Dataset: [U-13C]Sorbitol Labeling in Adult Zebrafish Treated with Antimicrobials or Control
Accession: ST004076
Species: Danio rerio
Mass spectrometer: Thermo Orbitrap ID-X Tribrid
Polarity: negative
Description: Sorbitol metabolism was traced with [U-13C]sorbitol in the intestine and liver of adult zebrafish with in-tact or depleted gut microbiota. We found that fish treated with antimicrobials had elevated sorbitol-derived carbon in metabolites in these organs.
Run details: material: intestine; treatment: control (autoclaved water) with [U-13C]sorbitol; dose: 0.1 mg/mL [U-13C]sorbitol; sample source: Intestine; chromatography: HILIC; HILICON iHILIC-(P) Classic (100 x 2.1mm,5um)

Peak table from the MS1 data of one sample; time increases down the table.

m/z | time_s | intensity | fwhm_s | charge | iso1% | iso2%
83.025 | 181 | 8.4e4 | 2 | 1 | 1 | -
120.038 | 181 | 2.5e4 | 19 | - | - | -
173.009 | 181 | 1.1e4 | 70 | - | - | -
293.151 | 181 | 2.3e4 | 9 | - | - | -
99.009 | 182 | 3.9e4 | 9 | - | - | -
156.991 | 182 | 2.5e4 | 40 | - | - | -
302.151 | 182 | 6.4e3 | 8 | - | - | -
268.031 | 182 | 4.1e3 | 25 | - | - | -
133.992 | 183 | 1.7e4 | 5 | - | - | -
294.154 | 183 | 3.8e3 | 9 | - | - | -
127.001 | 183 | 3.5e3 | 25 | - | - | -
121.039 | 184 | 4.2e3 | 29 | - | - | -
286.041 | 184 | 5.6e3 | 30 | - | - | -
145.050 | 185 | 9.2e3 | 17 | - | - | -
318.149 | 185 | 5.0e3 | 7 | 1 | 26 | -
156.998 | 185 | 4.9e3 | 82 | - | - | -
357.214 | 185 | 4.6e3 | 11 | - | - | -
237.091 | 185 | 5.8e3 | 6 | - | - | -
249.055 | 185 | 5.5e3 | 8 | - | - | -
234.080 | 185 | 5.0e3 | 11 | 1 | 16 | -
162.982 | 187 | 2.9e4 | 36 | - | - | -
147.066 | 187 | 2.8e4 | 17 | 1 | 4 | -
114.936 | 187 | 7.4e3 | 8 | - | - | -
174.023 | 187 | 4.4e3 | 8 | - | - | -
207.087 | 187 | 4.3e3 | 10 | - | - | -
99.020 | 187 | 3.8e3 | 5 | - | - | -
343.198 | 187 | 3.8e3 | 11 | 1 | 26 | -
125.024 | 187 | 3.3e3 | 13 | - | - | -
201.125 | 188 | 7.2e4 | 4 | 1 | 5 | -
177.022 | 188 | 1.3e4 | 7 | 1 | 8 | -
219.081 | 188 | 6.0e3 | 5 | - | - | -
151.043 | 188 | 4.7e3 | 16 | - | - | -
121.031 | 188 | 3.4e3 | 10 | - | - | -
155.005 | 188 | 3.8e3 | 25 | - | - | -
231.135 | 189 | 5.0e4 | 8 | - | - | -
146.028 | 190 | 1.7e4 | 10 | - | - | -
82.041 | 190 | 3.4e3 | 8 | - | - | -
99.009 | 190 | 4.1e4 | 26 | - | - | -
127.004 | 190 | 3.0e4 | 2 | - | - | -
100.023 | 191 | 4.2e3 | 5 | - | - | -
142.051 | 193 | 4.0e4 | 11 | 1 | 5 | -
98.061 | 193 | 1.2e4 | 8 | - | - | -
137.035 | 193 | 6.6e3 | 11 | - | - | -
145.011 | 193 | 4.2e3 | 4 | - | - | -
145.019 | 193 | 4.1e3 | 10 | - | - | -
337.041 | 194 | 1.2e4 | 8 | 1 | 12 | -
291.035 | 194 | 7.1e3 | 7 | - | - | -
319.030 | 194 | 3.8e3 | 9 | - | - | -
83.014 | 196 | 8.1e3 | 7 | - | - | -
327.114 | 198 | 1.7e4 | 11 | 1 | 14 | -
146.028 | 198 | 3.4e3 | 5 | - | - | -
330.088 | 198 | 3.3e3 | 11 | - | - | -
118.993 | 198 | 4.1e3 | 7 | - | - | -
134.050 | 198 | 3.3e3 | 9 | - | - | -
266.089 | 199 | 2.4e4 | 10 | 1 | 7 | -
329.085 | 201 | 4.2e4 | 10 | - | - | -
302.066 | 201 | 1.4e4 | 11 | 1 | 12 | 34
286.177 | 201 | 3.4e3 | 9 | - | - | -
197.043 | 202 | 9.1e3 | 11 | - | - | -
111.020 | 202 | 4.6e3 | 4 | - | - | -
85.030 | 202 | 4.3e3 | 4 | - | - | -
195.087 | 202 | 3.3e3 | 12 | - | - | -
151.061 | 202 | 2.2e4 | 8 | 1 | 4 | -
161.045 | 202 | 1.1e4 | 17 | - | - | -
221.093 | 202 | 4.1e3 | 9 | - | - | -
155.005 | 202 | 3.7e3 | 11 | - | - | -
217.004 | 203 | 4.1e3 | 5 | - | - | -
193.073 | 204 | 3.3e3 | 3 | - | - | -
119.037 | 205 | 1.4e4 | 16 | - | - | -
175.025 | 205 | 1.2e4 | 8 | 1 | 10 | -
143.035 | 205 | 6.0e3 | 7 | - | - | -
255.020 | 205 | 5.2e3 | 6 | - | - | -
116.043 | 205 | 5.0e3 | 13 | - | - | -
112.052 | 206 | 6.1e4 | 10 | - | - | -
253.033 | 206 | 4.3e3 | 4 | - | - | -
197.044 | 206 | 3.6e3 | 4 | - | - | -
87.045 | 207 | 5.4e3 | 14 | - | - | -
253.093 | 208 | 3.2e4 | 8 | 1 | 6 | 3
294.084 | 208 | 9.4e3 | 10 | - | - | -
322.087 | 208 | 7.2e3 | 10 | 1 | 22 | -
193.073 | 208 | 3.7e3 | 6 | - | - | -
110.976 | 208 | 1.5e4 | 7 | - | - | -
134.048 | 209 | 6.0e4 | 5 | - | - | -
193.071 | 209 | 8.7e3 | 10 | - | - | -
99.020 | 209 | 3.4e3 | 5 | - | - | -
277.056 | 210 | 5.1e3 | 12 | 1 | 13 | -
217.004 | 210 | 5.7e3 | 6 | - | - | -
118.993 | 210 | 5.0e3 | 6 | - | - | -
142.998 | 210 | 3.9e3 | 13 | - | - | -
147.030 | 210 | 3.6e3 | 4 | - | - | -
143.035 | 211 | 5.5e3 | 4 | - | - | -
138.056 | 211 | 4.7e3 | 11 | - | - | -
208.987 | 211 | 3.7e3 | 8 | - | - | -
145.014 | 212 | 1.1e4 | 2 | - | - | -
185.043 | 213 | 4.4e3 | 14 | - | - | -
87.045 | 213 | 3.7e3 | 5 | - | - | -
147.030 | 213 | 3.5e3 | 4 | - | - | -
391.163 | 214 | 1.6e4 | 12 | 1 | 18 | -
145.014 | 214 | 7.2e3 | 8 | - | - | -
101.025 | 216 | 5.9e3 | 3 | - | - | -
98.025 | 216 | 9.7e3 | 16 | - | - | -
75.009 | 217 | 7.3e3 | 13 | - | - | -
101.025 | 217 | 4.7e3 | 2 | - | - | -
73.030 | 218 | 8.0e4 | 4 | - | - | -
111.020 | 219 | 1.8e4 | 6 | - | - | -
134.895 | 219 | 2.7e4 | 19 | - | - | -
73.030 | 220 | 6.8e4 | 13 | - | - | -
136.891 | 220 | 5.6e3 | 27 | - | - | -
147.030 | 220 | 4.8e3 | 24 | - | - | -
236.059 | 221 | 3.4e3 | 11 | - | - | -
303.084 | 222 | 1.3e5 | 8 | 1 | 6 | 1
279.039 | 222 | 5.9e4 | 8 | 1 | 7 | 22
325.065 | 222 | 4.4e3 | 9 | - | - | -
142.998 | 222 | 3.9e3 | 13 | - | - | -
110.025 | 222 | 3.9e3 | 16 | - | - | -
267.044 | 222 | 4.8e3 | 10 | - | - | -
147.030 | 222 | 4.8e3 | 2 | - | - | -
99.020 | 222 | 3.9e3 | 3 | - | - | -
122.025 | 223 | 8.1e3 | 13 | - | - | -
131.071 | 223 | 1.7e4 | 8 | 1 | 4 | -
185.009 | 223 | 1.2e4 | 8 | - | - | -
251.078 | 223 | 9.5e3 | 10 | 1 | 12 | -
114.936 | 223 | 8.7e3 | 11 | - | - | -
164.057 | 224 | 5.1e3 | 8 | - | - | -
87.009 | 225 | 1.1e5 | 6 | 1 | 1 | -
134.866 | 225 | 3.7e3 | 11 | - | - | -
109.040 | 225 | 3.5e3 | 26 | - | - | -
164.002 | 226 | 3.3e3 | 8 | - | - | -
87.009 | 228 | 1.1e5 | 7 | - | - | -
143.035 | 228 | 6.3e3 | 52 | - | - | -
147.066 | 229 | 7.3e3 | 15 | - | - | -
142.998 | 229 | 4.1e3 | 5 | - | - | -
136.035 | 230 | 4.7e4 | 3 | - | - | -
87.009 | 231 | 5.5e4 | 3 | - | - | -
136.028 | 231 | 9.9e3 | 8 | - | - | -
220.008 | 231 | 4.7e3 | 8 | - | - | -
129.019 | 232 | 4.8e4 | 2 | - | - | -
217.034 | 232 | 6.8e3 | 10 | - | - | -
119.947 | 232 | 6.6e3 | 66 | - | - | -
330.138 | 232 | 1.1e4 | 5 | 1 | 14 | -
92.025 | 233 | 1.8e4 | 9 | - | - | -
224.971 | 234 | 5.5e3 | 8 | - | - | -
117.056 | 234 | 4.5e3 | 7 | - | - | -
224.972 | 234 | 3.6e3 | 6 | - | - | -
173.082 | 234 | 1.5e4 | 12 | - | - | -
330.138 | 234 | 1.1e4 | 11 | - | - | -
117.056 | 234 | 7.4e3 | 13 | - | - | -
114.936 | 234 | 6.1e3 | 4 | - | - | -
171.008 | 235 | 3.4e3 | 8 | - | - | -
192.989 | 235 | 3.9e3 | 8 | - | - | -
195.033 | 237 | 2.7e4 | 8 | 1 | 5 | 3
171.114 | 237 | 2.6e4 | 11 | - | - | -
357.101 | 237 | 1.8e4 | 8 | - | - | -
156.991 | 237 | 1.8e4 | 60 | - | - | -
205.098 | 237 | 5.9e3 | 12 | - | - | -
208.985 | 238 | 9.3e3 | 42 | - | - | -
118.993 | 238 | 6.0e3 | 5 | - | - | -
142.998 | 239 | 5.3e3 | 10 | - | - | -
254.096 | 239 | 5.2e3 | 10 | 1 | 20 | -
133.051 | 239 | 1.7e4 | 13 | - | - | -
131.035 | 239 | 1.7e4 | 13 | - | - | -
253.093 | 240 | 1.2e5 | 9 | 1 | 4 | -
99.009 | 240 | 4.9e4 | 16 | - | - | -
173.009 | 240 | 1.2e4 | 5 | - | - | -
227.999 | 240 | 5.5e3 | 18 | 1 | 23 | -
193.073 | 240 | 3.5e3 | 7 | - | - | -
87.045 | 240 | 8.5e3 | 14 | - | - | -
82.041 | 240 | 3.5e3 | 46 | - | - | -
99.009 | 241 | 4.7e4 | 2 | - | - | -
114.936 | 241 | 6.7e3 | 8 | - | - | -
193.071 | 241 | 5.0e3 | 11 | - | - | -
73.030 | 242 | 4.6e4 | 46 | - | - | -
134.865 | 242 | 3.4e3 | 5 | - | - | -
226.012 | 243 | 4.9e3 | 22 | - | - | -
142.998 | 243 | 4.7e3 | 8 | - | - | -
134.866 | 243 | 3.6e3 | 8 | - | - | -
99.009 | 243 | 5.4e4 | 4 | - | - | -
139.038 | 243 | 7.3e3 | 5 | - | - | -
180.031 | 243 | 3.9e3 | 8 | - | - | -
76.970 | 244 | 7.4e3 | 14 | - | - | -
220.064 | 244 | 3.4e3 | 13 | - | - | -
94.981 | 245 | 9.8e4 | 9 | - | - | -
129.020 | 245 | 5.6e4 | 5 | - | - | -
71.014 | 245 | 3.9e4 | 8 | 1 | 1 | -
114.936 | 245 | 6.9e3 | 6 | - | - | -
99.009 | 247 | 5.6e4 | 4 | - | - | -
139.038 | 247 | 9.6e3 | 6 | - | - | -
305.012 | 247 | 4.1e3 | 31 | 1 | 16 | -
228.993 | 248 | 3.2e4 | 17 | - | - | -
127.015 | 248 | 4.0e3 | 60 | - | - | -
89.024 | 248 | 6.4e4 | 13 | - | - | -
129.019 | 248 | 6.0e4 | 11 | - | - | -
68.996 | 248 | 2.4e4 | 102 | - | - | -
163.061 | 248 | 3.5e3 | 14 | - | - | -
94.981 | 249 | 8.3e4 | 5 | - | - | -
99.009 | 249 | 5.7e4 | 3 | - | - | -
101.027 | 249 | 6.5e3 | 5 | - | - | -
162.982 | 251 | 2.9e4 | 60 | - | - | -
114.936 | 252 | 7.0e3 | 5 | - | - | -
135.031 | 252 | 5.5e3 | 5 | - | - | -
